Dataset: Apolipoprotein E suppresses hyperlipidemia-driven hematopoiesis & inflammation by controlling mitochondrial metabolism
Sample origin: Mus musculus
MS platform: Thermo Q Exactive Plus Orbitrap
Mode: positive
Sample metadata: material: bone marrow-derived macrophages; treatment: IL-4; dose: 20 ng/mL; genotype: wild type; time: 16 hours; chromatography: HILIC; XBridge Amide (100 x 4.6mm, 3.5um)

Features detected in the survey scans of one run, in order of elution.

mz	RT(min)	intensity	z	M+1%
336.2740	3.24	3.7e5	-	-
753.4739	3.24	3.6e5	-	-
409.1742	3.24	3.6e5	-	-
293.1729	3.24	3.6e5	-	-
121.0648	3.24	3.5e5	-	-
297.2034	3.24	3.4e5	-	-
329.1569	3.24	3.3e5	-	-
572.4363	3.24	2.9e5	-	-
355.1881	3.24	2.9e5	-	-
265.0838	3.24	2.7e5	-	-
315.2528	3.24	2.6e5	-	-
263.1256	3.24	2.6e5	-	-
307.1751	3.24	2.5e5	-	-
371.2776	3.24	2.0e5	-	-
369.2036	3.24	2.0e5	-	-
260.2222	3.24	2.0e5	-	-
290.1964	3.24	1.9e5	-	-
343.2588	3.24	1.9e5	-	-
256.1545	3.24	1.9e5	-	-
199.1329	3.24	1.9e5	-	-
246.2065	3.24	1.8e5	-	-
283.1178	3.24	1.8e5	-	-
158.1540	3.24	1.7e5	-	-
301.0814	3.24	1.6e5	-	-
311.1256	3.24	1.6e5	-	-
323.2194	3.24	1.6e5	-	-
285.1680	3.24	1.4e5	-	-
318.1913	3.24	1.4e5	-	-
313.2351	3.26	1.3e6	-	-
329.2088	3.26	1.1e6	1	13
268.1391	3.26	9.3e5	-	-
273.2426	3.26	7.2e5	-	-
250.1779	3.26	6.3e5	-	-
296.2431	3.26	6.2e5	-	-
334.2587	3.26	5.4e5	-	-
244.2271	3.26	5.2e5	-	-
320.2429	3.26	4.7e5	-	-
252.2171	3.26	4.3e5	-	-
230.1388	3.26	4.2e5	-	-
278.2327	3.26	4.2e5	-	-
357.2614	3.26	4.1e5	-	-
266.1520	3.26	3.9e5	-	-
274.2015	3.26	3.8e5	-	-
339.2140	3.26	3.7e5	-	-
289.0685	3.26	3.6e5	-	-
303.0969	3.26	3.6e5	-	-
211.1693	3.26	3.4e5	-	-
216.1383	3.26	3.4e5	-	-
335.2789	3.26	3.1e5	-	-
290.2327	3.26	3.1e5	-	-
359.1640	3.26	3.0e5	-	-
227.1279	3.26	3.0e5	-	-
355.2453	3.26	2.9e5	-	-
229.1799	3.26	2.8e5	-	-
797.4999	3.26	2.6e5	-	-
301.1990	3.26	2.5e5	-	-
169.0860	3.26	2.5e5	-	-
253.1796	3.26	2.5e5	-	-
264.1808	3.26	2.4e5	-	-
353.2302	3.26	2.4e5	-	-
269.1748	3.26	2.2e5	-	-
307.1307	3.26	1.9e5	-	-
232.1907	3.26	1.7e5	-	-
347.2791	3.26	1.6e5	-	-
277.2374	3.29	1.2e6	1	14
218.1540	3.29	9.1e5	-	-
312.1652	3.29	6.5e5	-	-
279.2166	3.29	6.0e5	-	-
243.1592	3.29	5.0e5	-	-
299.2200	3.29	5.0e5	-	-
540.4260	3.29	4.2e5	-	-
325.1772	3.29	3.9e5	-	-
309.2037	3.29	3.8e5	-	-
315.1924	3.29	3.6e5	-	-
279.0931	3.29	3.5e5	-	-
273.2060	3.29	3.5e5	-	-
259.2268	3.29	3.2e5	-	-
306.2276	3.29	3.1e5	-	-
320.2066	3.29	3.0e5	-	-
101.0597	3.29	2.9e5	-	-
333.0945	3.29	2.8e5	-	-
301.2373	3.29	2.8e5	-	-
341.1721	3.29	2.6e5	-	-
257.1744	3.29	2.4e5	-	-
295.1305	3.29	2.3e5	-	-
241.2163	3.29	2.0e5	-	-
239.1641	3.29	2.0e5	-	-
311.1829	3.29	1.9e5	-	-
295.1883	3.29	1.9e5	-	-
276.1807	3.29	1.9e5	-	-
276.2170	3.29	1.9e5	-	-
341.1358	3.29	1.9e5	-	-
289.2009	3.29	1.6e5	-	-
291.2166	3.29	1.6e5	-	-
293.1383	3.29	1.6e5	-	-
143.1067	3.29	1.6e5	-	-
279.1571	3.29	1.4e5	-	-
262.1651	3.29	1.3e5	-	-
501.2893	3.32	8.8e5	1	28
296.2067	3.32	8.7e5	-	-
287.2217	3.32	8.4e5	-	-
273.1100	3.32	7.7e5	-	-
282.2275	3.32	6.2e5	-	-
207.1743	3.32	5.8e5	-	-
257.1360	3.32	5.5e5	-	-
324.2379	3.32	5.1e5	-	-
317.1358	3.32	4.0e5	-	-
197.1537	3.32	3.9e5	-	-
329.1936	3.32	3.8e5	-	-
279.1803	3.32	3.7e5	-	-
216.1231	3.32	3.5e5	-	-
260.1859	3.32	3.4e5	-	-
301.1623	3.32	3.2e5	-	-
403.1747	3.32	3.1e5	-	-
325.1981	3.32	3.0e5	-	-
328.1754	3.32	2.9e5	-	-
303.1566	3.32	2.9e5	-	-
252.1362	3.32	2.6e5	-	-
225.1485	3.32	2.5e5	-	-
215.1642	3.32	2.5e5	-	-
349.1046	3.32	2.3e5	-	-
345.1674	3.32	2.3e5	-	-
327.1569	3.32	2.2e5	-	-
333.2634	3.32	2.2e5	-	-
227.2004	3.32	2.0e5	-	-
281.1149	3.32	1.9e5	-	-
333.1308	3.32	1.9e5	-	-
264.2171	3.32	1.9e5	-	-
281.1723	3.32	1.7e5	-	-
179.1431	3.32	1.7e5	-	-
304.1576	3.32	1.7e5	-	-
288.1802	3.32	1.6e5	-	-
262.2014	3.32	1.6e5	-	-
338.2898	3.32	1.4e5	-	-
327.1773	3.32	1.4e5	-	-
265.1412	3.32	1.3e5	-	-
259.1539	3.32	1.3e5	-	-
362.2534	3.32	1.2e5	-	-
247.1904	3.32	1.2e5	-	-
308.2429	3.32	1.2e5	-	-
169.1222	3.32	9.9e4	-	-
254.1599	3.35	9.8e5	-	-
263.2218	3.35	6.6e5	-	-
265.2010	3.35	4.9e5	-	-
275.0891	3.35	3.5e5	-	-
292.2119	3.35	3.4e5	-	-
328.1941	3.35	3.3e5	-	-
287.1834	3.35	2.7e5	-	-
245.2112	3.35	2.7e5	-	-
301.1772	3.35	2.2e5	-	-
313.1411	3.35	2.0e5	-	-
275.1853	3.35	2.0e5	-	-
345.2743	3.35	1.8e5	-	-
297.1461	3.35	1.6e5	-	-
253.1200	3.35	1.3e5	-	-
420.2014	3.38	1.0e6	1	23
244.1909	3.38	7.1e5	-	-
204.1383	3.38	6.2e5	-	-
389.2508	3.38	4.7e5	-	-
341.2294	3.38	4.6e5	-	-
384.2952	3.38	4.5e5	-	-
319.2477	3.38	4.2e5	-	-
200.1646	3.38	3.9e5	-	-
357.2034	3.38	3.1e5	-	-
208.1697	3.38	2.8e5	-	-
298.2222	3.38	2.5e5	-	-
238.1650	3.38	2.1e5	-	-
242.1752	3.38	2.1e5	-	-
238.1204	3.38	1.9e5	-	-
297.1672	3.38	1.8e5	-	-
230.2114	3.38	1.8e5	-	-
250.2014	3.38	1.7e5	-	-
274.1648	3.38	1.5e5	-	-
211.1329	3.38	1.4e5	-	-
425.1569	3.38	1.4e5	-	-
311.1477	3.38	1.3e5	-	-
280.1753	3.38	1.2e5	-	-
309.1097	3.38	1.0e5	-	-
390.2850	3.38	9.9e4	-	-
100.1121	3.38	9.2e4	-	-
229.1410	3.40	1.2e6	-	-
136.9402	3.40	9.6e5	-	-
231.1591	3.40	5.6e5	-	-
372.2317	3.40	4.6e5	-	-
322.2585	3.40	2.9e5	-	-
151.0964	3.40	2.5e5	-	-
250.1204	3.40	2.5e5	-	-
345.2246	3.40	2.2e5	-	-
221.1747	3.40	1.9e5	-	-
246.1701	3.40	1.8e5	-	-
299.1254	3.40	1.7e5	-	-
231.1228	3.40	1.3e5	-	-
201.1486	3.40	1.1e5	-	-
267.0991	3.40	1.0e5	-	-
327.2140	3.43	4.6e5	-	-
340.2327	3.43	4.0e5	-	-
278.1961	3.43	3.9e5	-	-
345.1879	3.43	3.7e5	-	-
373.2947	3.43	3.7e5	-	-
323.2063	3.43	3.0e5	-	-
